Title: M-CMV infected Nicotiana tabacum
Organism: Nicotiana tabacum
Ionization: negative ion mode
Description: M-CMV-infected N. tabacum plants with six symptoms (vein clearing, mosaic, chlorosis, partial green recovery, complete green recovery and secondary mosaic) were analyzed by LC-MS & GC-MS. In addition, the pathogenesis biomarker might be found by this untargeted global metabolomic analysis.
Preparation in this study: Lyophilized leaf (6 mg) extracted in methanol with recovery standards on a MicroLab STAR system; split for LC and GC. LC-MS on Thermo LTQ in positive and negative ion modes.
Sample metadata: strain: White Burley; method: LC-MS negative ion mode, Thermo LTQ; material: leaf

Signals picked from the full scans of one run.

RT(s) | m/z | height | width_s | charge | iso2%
270 | 431.1 | 5.6e2 | 18 | - | -
270 | 533.1 | 5.5e2 | 12 | - | -
270 | 668.3 | 5.1e2 | 3 | - | -
270 | 546.8 | 1.1e3 | 2 | - | -
270 | 366.1 | 4.9e2 | 4 | - | -
270 | 303.3 | 4.6e2 | 14 | - | -
271 | 537.5 | 6.7e2 | 5 | - | -
271 | 362.7 | 6.4e2 | 2 | - | -
271 | 317.0 | 6.2e2 | 4 | - | -
271 | 409.2 | 2.5e3 | 2 | 1 | -
271 | 333.1 | 8.2e2 | 4 | - | -
271 | 621.5 | 7.7e2 | 3 | 1 | -
271 | 536.9 | 7.4e2 | 2 | - | -
271 | 661.2 | 4.7e2 | 6 | - | -
272 | 307.2 | 1.9e3 | 2 | 1 | -
272 | 272.8 | 1.3e3 | 33 | - | -
272 | 448.6 | 5.9e2 | 6 | - | -
272 | 629.1 | 5.4e2 | 12 | - | -
272 | 458.3 | 5.3e2 | 8 | - | -
272 | 373.3 | 1.5e3 | 3 | - | -
272 | 472.7 | 1.0e3 | 4 | - | -
272 | 286.8 | 6.7e2 | 8 | - | -
272 | 520.5 | 5.6e2 | 6 | - | -
272 | 390.7 | 5.5e2 | 6 | - | -
272 | 339.0 | 4.8e2 | 9 | - | -
273 | 325.2 | 2.7e3 | 3 | 1 | -
273 | 771.4 | 1.4e3 | 2 | 1 | -
273 | 473.1 | 1.1e3 | 3 | - | -
273 | 361.2 | 8.2e2 | 2 | - | -
273 | 314.2 | 5.6e2 | 8 | - | -
273 | 552.2 | 5.2e2 | 3 | - | -
273 | 645.6 | 5.0e2 | 2 | - | -
273 | 522.9 | 2.8e3 | 2 | - | -
273 | 478.8 | 8.3e2 | 10 | - | -
273 | 427.0 | 5.8e2 | 3 | - | -
273 | 524.4 | 5.5e2 | 6 | - | -
273 | 484.1 | 5.2e2 | 6 | - | -
273 | 740.1 | 4.8e2 | 6 | - | -
273 | 234.3 | 4.6e2 | 23 | - | -
274 | 681.0 | 8.8e2 | 6 | - | -
274 | 541.3 | 6.8e2 | 4 | - | -
274 | 322.5 | 5.7e2 | 4 | - | -
274 | 350.3 | 4.9e2 | 12 | - | -
274 | 710.8 | 4.8e2 | 3 | - | -
274 | 491.2 | 4.7e2 | 7 | - | -
274 | 519.4 | 1.1e3 | 6 | - | -
274 | 447.3 | 9.1e2 | 4 | - | -
274 | 523.4 | 7.7e2 | 5 | - | -
274 | 440.9 | 7.2e2 | 13 | - | -
274 | 676.8 | 5.5e2 | 6 | - | -
274 | 424.9 | 5.0e2 | 4 | - | -
274 | 723.6 | 4.7e2 | 8 | - | -
275 | 385.1 | 1.4e3 | 3 | - | -
275 | 357.4 | 1.1e3 | 5 | - | -
275 | 108.1 | 7.6e2 | 30 | - | -
275 | 619.5 | 7.2e2 | 3 | - | -
275 | 440.1 | 5.4e2 | 4 | - | -
275 | 451.4 | 4.9e2 | 15 | - | -
275 | 483.1 | 4.7e2 | 9 | - | -
275 | 236.3 | 7.6e2 | 10 | - | -
275 | 453.1 | 7.1e2 | 6 | - | -
275 | 498.6 | 5.5e2 | 9 | - | -
276 | 378.7 | 8.9e2 | 15 | - | -
276 | 437.0 | 7.0e2 | 10 | - | -
276 | 400.3 | 6.2e2 | 7 | - | -
276 | 647.4 | 5.9e2 | 7 | - | -
276 | 449.2 | 4.8e2 | 5 | - | -
276 | 334.9 | 1.1e3 | 16 | - | -
276 | 372.3 | 9.2e2 | 5 | - | -
276 | 539.4 | 7.8e2 | 4 | - | -
276 | 359.5 | 5.6e2 | 4 | - | -
276 | 376.2 | 5.0e2 | 8 | - | -
276 | 726.5 | 4.8e2 | 7 | - | -
276 | 646.9 | 4.6e2 | 3 | - | -
277 | 583.1 | 1.8e3 | 2 | 1 | -
277 | 280.6 | 1.2e3 | 8 | - | -
277 | 563.3 | 8.0e2 | 13 | - | -
277 | 500.8 | 7.6e2 | 11 | - | -
277 | 359.2 | 7.4e2 | 9 | - | -
277 | 769.6 | 4.6e2 | 4 | - | -
277 | 582.5 | 6.3e2 | 3 | - | -
277 | 355.1 | 5.4e2 | 9 | - | -
277 | 662.8 | 4.7e2 | 4 | - | -
278 | 579.4 | 3.9e3 | 2 | 1 | -
278 | 433.0 | 1.4e3 | 2 | - | -
278 | 601.4 | 6.9e2 | 3 | - | -
278 | 718.6 | 6.6e2 | 4 | - | -
278 | 525.1 | 5.2e2 | 10 | - | -
278 | 289.1 | 1.4e3 | 3 | 1 | -
278 | 348.6 | 1.0e3 | 13 | - | -
278 | 578.5 | 8.8e2 | 4 | - | -
278 | 887.3 | 8.1e2 | 5 | - | -
278 | 432.0 | 5.6e2 | 6 | - | -
278 | 421.2 | 5.6e2 | 12 | - | -
278 | 642.4 | 5.2e2 | 10 | - | -
278 | 623.3 | 5.1e2 | 4 | - | -
278 | 422.9 | 4.9e2 | 4 | - | -
278 | 334.1 | 4.7e2 | 8 | - | -
279 | 489.2 | 1.1e3 | 2 | 1 | -
279 | 704.9 | 6.2e2 | 5 | - | -
279 | 350.0 | 5.3e2 | 4 | - | -
279 | 487.2 | 5.1e2 | 7 | - | -
279 | 389.2 | 4.6e2 | 6 | - | -
279 | 174.2 | 2.8e3 | 2 | - | -
279 | 323.3 | 2.4e3 | 2 | 1 | -
279 | 393.1 | 1.7e3 | 2 | - | -
279 | 142.1 | 9.2e2 | 41 | - | -
279 | 351.2 | 5.1e2 | 10 | - | -
279 | 560.4 | 4.9e2 | 6 | - | -
279 | 725.2 | 4.9e2 | 2 | - | -
279 | 404.8 | 4.8e2 | 7 | - | -
279 | 625.4 | 4.6e2 | 3 | - | -
280 | 747.4 | 1.1e3 | 2 | 1 | -
280 | 258.9 | 6.6e2 | 10 | - | -
280 | 589.1 | 5.4e2 | 4 | - | -
280 | 643.5 | 5.3e2 | 4 | - | -
280 | 641.5 | 5.2e2 | 12 | - | -
280 | 663.4 | 5.0e2 | 11 | - | -
280 | 699.1 | 3.4e3 | 2 | - | -
280 | 701.1 | 6.2e2 | 5 | - | -
280 | 176.2 | 5.3e2 | 17 | - | -
280 | 451.1 | 5.2e2 | 7 | - | -
280 | 635.1 | 4.7e2 | 13 | - | -
281 | 555.3 | 3.2e3 | 2 | 1 | -
281 | 698.5 | 1.2e3 | 2 | - | -
281 | 334.5 | 1.1e3 | 6 | - | -
281 | 370.6 | 1.0e3 | 8 | - | -
281 | 477.3 | 9.9e2 | 5 | 1 | -
281 | 561.3 | 6.9e2 | 5 | - | -
281 | 217.1 | 6.3e2 | 15 | - | -
281 | 406.8 | 5.5e2 | 7 | - | -
281 | 720.7 | 5.1e2 | 2 | - | -
281 | 609.5 | 5.0e2 | 3 | - | -
281 | 239.0 | 1.5e3 | 3 | - | -
281 | 209.1 | 1.1e3 | 6 | - | -
281 | 508.1 | 9.7e2 | 2 | - | -
281 | 510.1 | 7.6e2 | 3 | - | -
281 | 350.8 | 6.7e2 | 15 | - | -
281 | 346.2 | 5.6e2 | 8 | - | -
281 | 509.1 | 5.4e2 | 7 | - | -
281 | 604.9 | 5.3e2 | 5 | - | -
281 | 381.1 | 4.9e2 | 9 | - | -
281 | 427.3 | 4.8e2 | 8 | - | -
282 | 192.2 | 6.7e2 | 14 | - | -
282 | 240.1 | 6.5e2 | 7 | - | -
282 | 418.9 | 6.4e2 | 18 | - | -
282 | 732.6 | 4.8e2 | 4 | - | -
282 | 453.3 | 2.3e3 | 2 | 1 | -
282 | 372.6 | 9.5e2 | 8 | - | -
282 | 339.3 | 6.8e2 | 5 | - | -
282 | 598.6 | 5.7e2 | 7 | - | -
282 | 492.9 | 5.4e2 | 10 | - | -
282 | 672.5 | 5.3e2 | 8 | - | -
282 | 691.3 | 5.2e2 | 5 | - | -
283 | 250.9 | 2.8e3 | 18 | - | -
283 | 683.3 | 8.6e2 | 8 | 1 | -
283 | 459.4 | 8.1e2 | 2 | - | -
283 | 607.2 | 7.3e2 | 5 | - | -
283 | 484.6 | 7.2e2 | 7 | - | -
283 | 597.4 | 6.8e2 | 8 | - | -
283 | 565.4 | 6.2e2 | 3 | - | -
283 | 713.9 | 6.2e2 | 3 | - | -
283 | 591.3 | 6.0e2 | 4 | - | -
283 | 358.3 | 5.4e2 | 15 | - | -
283 | 697.5 | 5.2e2 | 6 | - | -
283 | 268.4 | 4.9e2 | 7 | - | -
283 | 661.4 | 4.8e2 | 15 | - | -
283 | 96.3 | 1.5e3 | 8 | - | -
283 | 483.4 | 6.4e2 | 4 | - | -
283 | 522.4 | 6.2e2 | 13 | - | -
283 | 400.2 | 6.0e2 | 7 | - | -
284 | 599.5 | 8.5e2 | 4 | - | -
284 | 596.3 | 5.8e2 | 6 | - | -
284 | 524.5 | 5.2e2 | 5 | - | -
284 | 270.3 | 1.5e3 | 3 | - | -
284 | 499.3 | 1.3e3 | 4 | - | -
284 | 609.3 | 1.0e3 | 5 | - | -
284 | 652.4 | 9.6e2 | 2 | 1 | -
284 | 723.2 | 9.4e2 | 4 | - | -
284 | 631.3 | 8.9e2 | 3 | - | -
284 | 261.2 | 8.3e2 | 8 | - | -
284 | 480.2 | 8.2e2 | 3 | - | -
284 | 835.1 | 8.0e2 | 4 | - | -
284 | 627.0 | 7.0e2 | 12 | - | -
284 | 618.4 | 5.6e2 | 7 | - | -
284 | 738.8 | 5.1e2 | 5 | - | -
284 | 614.3 | 4.9e2 | 3 | - | -
285 | 329.0 | 4.3e3 | 3 | - | -
285 | 328.4 | 1.8e3 | 3 | - | -
285 | 356.1 | 1.1e3 | 4 | - | -
285 | 567.4 | 1.0e3 | 2 | - | -
285 | 586.1 | 9.7e2 | 2 | - | -
285 | 505.1 | 9.2e2 | 3 | - | -
285 | 473.0 | 8.4e2 | 4 | 1 | -
285 | 344.7 | 8.2e2 | 5 | - | -
285 | 479.2 | 8.1e2 | 6 | - | -
285 | 330.5 | 8.0e2 | 3 | - | -
285 | 421.0 | 7.0e2 | 4 | - | -
285 | 501.3 | 6.8e2 | 7 | - | -
285 | 619.3 | 6.0e2 | 6 | - | -
285 | 654.5 | 5.0e2 | 2 | - | -
285 | 475.1 | 4.8e2 | 12 | - | -
285 | 569.2 | 1.9e3 | 4 | 1 | -
285 | 264.8 | 1.8e3 | 15 | - | -
285 | 568.5 | 1.2e3 | 3 | - | -
285 | 388.8 | 7.2e2 | 13 | - | -
285 | 668.4 | 5.8e2 | 3 | - | -
285 | 775.1 | 5.5e2 | 4 | - | -
285 | 322.3 | 4.9e2 | 3 | - | -
285 | 603.2 | 4.7e2 | 3 | - | -
286 | 343.3 | 1.9e3 | 3 | - | -
286 | 608.9 | 1.1e3 | 3 | - | -
286 | 671.5 | 6.1e2 | 6 | - | -
286 | 425.0 | 5.5e2 | 8 | - | -
286 | 465.2 | 4.9e2 | 5 | - | -
286 | 724.2 | 4.8e2 | 7 | - | -
286 | 461.1 | 6.4e2 | 5 | - | -
286 | 643.2 | 6.2e2 | 15 | - | -
286 | 390.3 | 6.0e2 | 8 | - | -
286 | 518.8 | 5.6e2 | 9 | - | -
286 | 358.0 | 5.2e2 | 4 | - | -
286 | 367.1 | 5.2e2 | 14 | - | -
286 | 346.5 | 4.9e2 | 4 | - | -
287 | 696.5 | 7.2e2 | 4 | - | -
287 | 577.2 | 5.5e2 | 3 | - | -
287 | 705.5 | 4.7e2 | 11 | - | -
287 | 634.3 | 4.7e2 | 3 | - | -
287 | 707.4 | 1.1e3 | 3 | - | -
287 | 449.0 | 6.9e2 | 12 | - | -
287 | 454.8 | 5.4e2 | 5 | - | -
287 | 658.7 | 5.2e2 | 5 | - | -
287 | 655.2 | 5.0e2 | 6 | - | -
287 | 593.3 | 4.8e2 | 11 | - | -
287 | 467.1 | 4.7e2 | 9 | - | -
288 | 709.5 | 9.3e2 | 2 | - | -
288 | 440.5 | 8.4e2 | 16 | - | -
288 | 423.2 | 1.5e3 | 2 | - | -
288 | 561.5 | 1.3e3 | 2 | - | -
288 | 596.5 | 6.6e2 | 4 | - | -
288 | 706.8 | 5.9e2 | 5 | - | -
288 | 262.3 | 5.3e2 | 12 | - | -
288 | 350.5 | 5.1e2 | 4 | - | -
288 | 644.3 | 4.8e2 | 3 | - | -
288 | 583.6 | 4.6e2 | 5 | - | -
289 | 673.2 | 9.9e2 | 4 | - | -
289 | 384.5 | 9.1e2 | 4 | - | -
289 | 618.7 | 8.1e2 | 4 | - | -
289 | 548.9 | 5.8e2 | 3 | - | -
289 | 84.2 | 4.9e2 | 45 | - | -
289 | 178.4 | 1.9e3 | 9 | - | -
289 | 396.2 | 1.1e3 | 3 | - | -
289 | 575.2 | 9.6e2 | 2 | - | -
289 | 458.8 | 6.0e2 | 4 | - | -
289 | 745.1 | 4.8e2 | 5 | - | -
290 | 508.2 | 2.3e3 | 2 | - | -
290 | 510.2 | 1.9e3 | 2 | 1 | -
290 | 509.2 | 1.3e3 | 2 | - | -
290 | 314.7 | 1.1e3 | 3 | - | -
290 | 156.2 | 1.0e3 | 21 | - | -
290 | 512.3 | 7.5e2 | 5 | - | -
290 | 494.5 | 6.3e2 | 6 | - | -
290 | 408.9 | 6.2e2 | 14 | - | -
290 | 712.8 | 5.5e2 | 4 | - | -
290 | 362.2 | 4.9e2 | 4 | - | -
290 | 661.2 | 4.9e2 | 10 | - | -
290 | 649.8 | 4.7e2 | 4 | - | -
290 | 479.6 | 4.7e2 | 3 | - | -
290 | 469.4 | 1.3e3 | 2 | 1 | 25
290 | 513.1 | 6.1e2 | 10 | - | -
290 | 517.1 | 6.0e2 | 5 | - | -
290 | 644.9 | 5.9e2 | 5 | - | -
290 | 374.0 | 5.6e2 | 4 | - | -
290 | 493.4 | 5.2e2 | 16 | - | -
290 | 584.3 | 5.0e2 | 7 | - | -
290 | 663.4 | 5.0e2 | 3 | - | -
290 | 502.5 | 5.0e2 | 4 | - | -
291 | 383.2 | 8.8e2 | 9 | - | -
291 | 319.6 | 7.2e2 | 13 | - | -
291 | 524.6 | 7.1e2 | 8 | - | -
291 | 382.7 | 6.4e2 | 4 | - | -
291 | 707.1 | 6.3e2 | 2 | - | -
291 | 590.8 | 5.7e2 | 11 | - | -
291 | 680.8 | 5.2e2 | 3 | - | -
291 | 477.5 | 4.7e2 | 3 | - | -
291 | 645.5 | 1.5e3 | 2 | - | -
291 | 499.4 | 1.0e3 | 2 | - | -
291 | 811.6 | 7.4e2 | 3 | - | -
291 | 473.4 | 6.5e2 | 3 | - | -
291 | 667.7 | 5.4e2 | 4 | - | -
291 | 441.2 | 5.4e2 | 4 | - | -
291 | 580.2 | 5.1e2 | 4 | 1 | -
291 | 638.6 | 4.9e2 | 5 | - | -
291 | 617.2 | 4.9e2 | 11 | - | -
292 | 353.2 | 8.5e2 | 8 | - | -
292 | 355.3 | 8.3e2 | 3 | - | -
292 | 465.3 | 5.4e2 | 9 | - | -
292 | 330.2 | 5.0e2 | 3 | - | -
292 | 656.9 | 5.0e2 | 7 | - | -
292 | 272.3 | 5.0e2 | 7 | - | -
292 | 292.1 | 4.6e2 | 2 | - | -
292 | 619.4 | 2.6e3 | 3 | 1 | 14
292 | 489.3 | 1.8e3 | 2 | 1 | -
292 | 681.3 | 8.5e2 | 6 | 1 | -
292 | 500.9 | 7.1e2 | 14 | - | -
292 | 394.3 | 5.8e2 | 10 | - | -
292 | 419.2 | 5.6e2 | 9 | - | -
292 | 402.1 | 5.6e2 | 12 | - | -
292 | 601.3 | 5.0e2 | 4 | - | -
293 | 212.2 | 8.9e2 | 34 | - | -
293 | 426.3 | 7.8e2 | 3 | - | -
293 | 413.2 | 7.0e2 | 2 | - | -
293 | 725.4 | 5.8e2 | 4 | - | -
293 | 669.6 | 5.7e2 | 11 | - | -
293 | 410.0 | 5.5e2 | 3 | - | -
293 | 603.1 | 5.0e2 | 5 | - | -
293 | 483.1 | 4.3e3 | 4 | 1 | -
293 | 197.1 | 4.2e3 | 2 | - | -
293 | 505.3 | 1.8e3 | 2 | - | -
293 | 376.3 | 1.7e3 | 2 | - | -
293 | 325.3 | 1.3e3 | 5 | - | -
293 | 561.2 | 1.1e3 | 3 | - | -
293 | 348.9 | 9.8e2 | 4 | - | -
293 | 588.5 | 7.8e2 | 3 | - | -
293 | 702.6 | 6.3e2 | 5 | - | -
293 | 369.3 | 5.4e2 | 4 | - | -
293 | 427.3 | 5.2e2 | 8 | - | -
293 | 351.1 | 5.2e2 | 9 | - | -
293 | 637.3 | 4.7e2 | 4 | - | -
294 | 382.1 | 1.7e3 | 2 | - | -
294 | 562.4 | 7.6e2 | 3 | - | -
294 | 708.9 | 6.8e2 | 2 | - | -
294 | 590.2 | 5.1e2 | 5 | - | -
294 | 381.2 | 2.2e3 | 3 | - | -
294 | 440.6 | 1.1e3 | 16 | 1 | -
294 | 647.5 | 7.5e2 | 10 | - | -
294 | 703.3 | 7.3e2 | 6 | - | -
294 | 287.2 | 7.0e2 | 7 | - | -
294 | 491.3 | 6.1e2 | 6 | - | -
294 | 517.4 | 6.1e2 | 4 | - | -
294 | 252.1 | 6.0e2 | 22 | - | -
294 | 358.3 | 5.9e2 | 4 | - | -
294 | 453.3 | 5.9e2 | 4 | - | -
294 | 719.4 | 5.4e2 | 3 | - | -
294 | 289.2 | 5.4e2 | 6 | - | -
294 | 714.5 | 5.3e2 | 9 | - | -
294 | 819.8 | 5.3e2 | 5 | - | -
294 | 275.1 | 5.0e2 | 9 | - | -
294 | 433.1 | 4.8e2 | 8 | - | -
294 | 434.4 | 4.7e2 | 4 | - | -
295 | 729.5 | 6.5e2 | 2 | - | -
295 | 454.4 | 6.2e2 | 6 | - | -
295 | 689.5 | 6.0e2 | 12 | - | -
295 | 667.5 | 2.3e3 | 6 | 1 | -
295 | 144.3 | 2.3e3 | 23 | - | -
295 | 393.3 | 1.3e3 | 2 | - | -
295 | 373.1 | 1.2e3 | 4 | - | -
295 | 392.6 | 9.6e2 | 2 | - | -
295 | 759.6 | 9.5e2 | 3 | - | -
295 | 635.5 | 7.5e2 | 5 | - | -
295 | 258.6 | 4.9e2 | 4 | - | -
296 | 801.3 | 1.5e3 | 3 | - | -
296 | 307.3 | 1.4e3 | 3 | - | -
296 | 178.2 | 8.4e2 | 3 | - | -
296 | 646.5 | 6.7e2 | 8 | - | -
296 | 791.5 | 5.9e2 | 6 | - | -
296 | 365.0 | 5.7e2 | 9 | - | -
296 | 705.2 | 5.2e2 | 5 | - | -
296 | 666.7 | 5.1e2 | 16 | - | -
296 | 675.3 | 5.0e2 | 5 | - | -
296 | 337.3 | 1.1e3 | 4 | - | -
296 | 940.2 | 9.2e2 | 3 | - | -
296 | 344.3 | 8.1e2 | 6 | - | -
296 | 557.5 | 6.3e2 | 8 | - | -
296 | 704.3 | 6.1e2 | 6 | - | -
296 | 643.7 | 5.8e2 | 6 | - | -
296 | 803.4 | 5.2e2 | 6 | - | -
297 | 435.3 | 4.0e3 | 2 | 1 | -
297 | 263.3 | 2.3e3 | 2 | - | -
297 | 315.0 | 1.2e3 | 6 | - | -
297 | 715.2 | 1.2e3 | 2 | - | -
297 | 238.4 | 9.2e2 | 10 | - | -
297 | 336.5 | 5.8e2 | 2 | - | -
297 | 559.2 | 5.3e2 | 15 | - | -
297 | 609.3 | 4.9e2 | 5 | - | -
297 | 560.3 | 4.7e2 | 5 | - | -
297 | 478.2 | 4.6e2 | 6 | - | -
297 | 399.4 | 7.9e2 | 7 | - | -
297 | 456.7 | 6.4e2 | 7 | - | -
297 | 833.9 | 4.8e2 | 5 | - | -
297 | 682.5 | 4.8e2 | 3 | - | -
298 | 265.2 | 3.9e3 | 3 | 1 | -
298 | 437.3 | 3.4e3 | 2 | 1 | 12
298 | 461.3 | 1.5e3 | 3 | - | -
298 | 507.2 | 1.2e3 | 2 | - | -
298 | 411.3 | 9.8e2 | 7 | - | -
298 | 387.0 | 8.3e2 | 8 | - | -
298 | 708.6 | 6.3e2 | 2 | - | -
298 | 463.2 | 6.0e2 | 9 | - | -
298 | 659.4 | 5.9e2 | 10 | - | -
298 | 712.8 | 5.6e2 | 3 | - | -
